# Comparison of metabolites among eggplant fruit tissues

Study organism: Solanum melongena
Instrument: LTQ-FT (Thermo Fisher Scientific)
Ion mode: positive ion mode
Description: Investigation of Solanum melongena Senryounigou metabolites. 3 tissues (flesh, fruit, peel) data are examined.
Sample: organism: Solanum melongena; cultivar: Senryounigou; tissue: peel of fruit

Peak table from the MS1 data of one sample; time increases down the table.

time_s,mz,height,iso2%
565,1123.705,5.4e2,-
568,569.807,4.9e2,-
568,324.201,3.9e2,-
568,189.015,3.2e2,-
568,609.348,3.0e2,-
568,811.947,2.6e2,-
571,294.264,7.2e2,-
571,188.018,3.3e2,-
574,1139.523,4.2e2,-
574,1119.557,4.2e2,-
574,405.207,4.1e2,-
577,552.355,9.9e2,-
577,405.448,6.2e2,-
577,810.984,5.8e2,-
577,551.374,5.0e2,-
577,551.330,3.7e2,-
577,1141.616,3.1e2,-
580,1119.641,6.5e2,-
580,1139.791,6.3e2,-
580,610.247,5.6e2,-
580,392.289,5.0e2,-
583,378.016,9.5e2,-
583,812.421,6.5e2,-
586,377.042,6.0e2,-
586,610.269,5.6e2,-
586,811.329,4.3e2,-
589,235.181,3.7e3,-
589,1103.789,5.2e2,-
589,540.959,3.8e2,-
592,1494.603,1.0e3,-
592,1101.822,6.4e2,-
592,379.028,5.1e2,-
592,811.878,3.7e2,-
595,378.016,8.4e2,-
595,198.185,7.3e2,-
598,249.206,7.4e2,-
601,236.184,7.4e2,-
604,405.197,7.4e2,-
604,1103.623,4.0e2,-
610,392.288,6.8e2,-
610,1103.674,5.9e2,-
616,541.282,1.0e3,-
616,625.248,5.3e2,-
619,379.044,5.4e2,-
622,810.395,1.1e3,-
622,551.360,6.2e2,-
622,611.288,6.0e2,-
622,1118.598,5.4e2,-
622,188.017,4.9e2,-
622,1141.617,3.5e2,-
625,1118.774,1.2e3,-
625,382.029,8.0e2,-
625,1139.786,3.6e2,-
625,376.014,3.4e2,-
628,625.276,3.5e3,-
628,378.016,1.0e3,-
628,235.177,9.8e2,-
628,625.291,5.6e2,-
628,189.015,4.8e2,-
628,551.833,3.8e2,-
631,607.264,4.0e2,-
631,1146.810,3.7e2,-
631,1140.481,3.4e2,-
631,391.269,2.6e2,-
634,377.041,7.8e2,-
634,380.027,4.4e2,-
637,391.263,3.0e2,-
637,324.211,2.2e2,-
640,405.197,6.1e2,-
643,1142.662,6.2e2,-
646,378.029,7.0e2,-
646,266.232,6.5e2,-
646,379.032,3.3e2,-
649,236.184,9.0e2,-
649,810.896,8.2e2,-
649,610.247,4.5e2,-
649,1124.702,3.8e2,-
649,1139.480,3.2e2,-
652,811.009,4.4e2,-
652,550.838,4.4e2,-
652,1146.847,3.6e2,-
652,609.208,3.3e2,-
655,551.352,2.4e3,-
655,811.920,1.8e3,-
655,405.197,7.6e2,-
655,609.217,4.3e2,-
655,235.168,3.7e2,-
655,551.374,3.6e2,-
658,378.016,1.1e3,-
658,1101.864,4.5e2,-
658,608.273,4.4e2,-
658,550.828,4.2e2,-
658,324.201,3.1e2,-
661,541.282,9.6e2,-
661,376.019,9.6e2,-
661,324.207,9.5e2,-
661,1119.645,5.6e2,-
661,610.311,5.1e2,-
661,810.255,4.3e2,-
661,810.526,2.7e2,-
664,235.181,4.1e3,-
664,551.854,1.8e3,-
664,235.186,5.1e2,-
664,1103.788,3.9e2,-
664,625.263,3.3e2,-
667,304.641,9.0e2,-
667,376.058,3.2e2,-
670,1146.758,1.9e3,-
670,810.828,8.4e2,-
670,249.206,8.0e2,-
670,391.293,6.6e2,-
670,610.210,4.3e2,-
670,391.277,3.9e2,-
670,811.879,3.2e2,-
676,551.341,4.3e2,-
676,380.017,2.7e2,-
679,610.234,6.8e2,-
679,405.448,6.5e2,-
682,811.396,6.3e2,-
682,625.303,3.9e2,-
685,551.854,1.6e3,-
685,1118.689,1.4e3,-
685,376.032,8.6e2,-
685,810.309,2.8e2,-
689,1119.817,7.9e2,-
689,540.625,3.6e2,-
692,1140.617,9.0e2,-
692,436.343,8.2e2,-
692,379.031,5.5e2,-
692,379.045,4.3e2,-
694,1103.707,2.6e3,-
694,540.947,1.6e3,-
694,1148.765,9.9e2,-
694,1119.640,5.7e2,-
694,551.330,4.0e2,-
694,1146.815,3.8e2,-
697,1101.744,1.6e3,-
697,522.380,1.4e3,-
697,173.128,1.4e3,-
697,1119.780,1.0e3,-
697,1102.824,7.8e2,-
697,610.269,6.3e2,-
697,1118.553,6.1e2,-
700,1101.783,1.7e3,-
700,376.019,1.3e3,-
700,381.036,1.2e3,-
700,378.016,1.1e3,-
700,1146.849,3.9e2,-
700,391.295,3.5e2,-
700,625.261,3.4e2,-
703,1101.536,9.8e2,-
703,1124.683,9.8e2,-
706,469.354,1.7e3,-
706,1102.620,9.8e2,-
706,235.184,9.7e2,-
706,609.174,4.1e2,-
708,377.041,9.2e2,-
711,198.185,8.5e2,-
711,609.320,5.9e2,-
711,382.030,5.7e2,-
714,235.181,4.1e3,-
714,405.197,6.0e2,-
720,304.641,7.4e2,-
722,324.207,1.3e3,-
722,811.465,8.3e2,-
722,1102.581,7.9e2,-
722,810.985,5.4e2,-
722,610.312,4.8e2,-
722,376.057,4.7e2,-
725,380.042,7.9e2,-
725,188.016,5.4e2,-
728,1103.752,5.9e2,-
728,1103.669,5.7e2,-
731,1101.823,5.9e2,-
731,376.013,3.1e2,-
734,392.287,6.2e2,-
734,551.834,4.7e2,-
736,1146.758,1.8e3,-
736,379.032,5.0e2,-
736,1119.646,4.7e2,-
739,810.394,1.3e3,-
739,378.016,1.2e3,-
739,376.024,1.1e3,-
739,626.280,8.1e2,-
739,610.246,5.5e2,-
742,611.287,8.9e2,-
742,608.775,4.4e2,-
742,249.201,3.4e2,-
745,286.092,4.0e3,-
745,506.250,8.4e2,-
745,812.421,8.1e2,-
745,405.448,5.8e2,-
745,610.214,3.4e2,-
745,392.271,3.0e2,-
748,541.282,1.3e3,-
748,235.176,9.1e2,-
748,612.207,5.2e2,-
748,1120.691,3.6e2,-
751,198.185,8.7e2,-
751,810.986,5.8e2,-
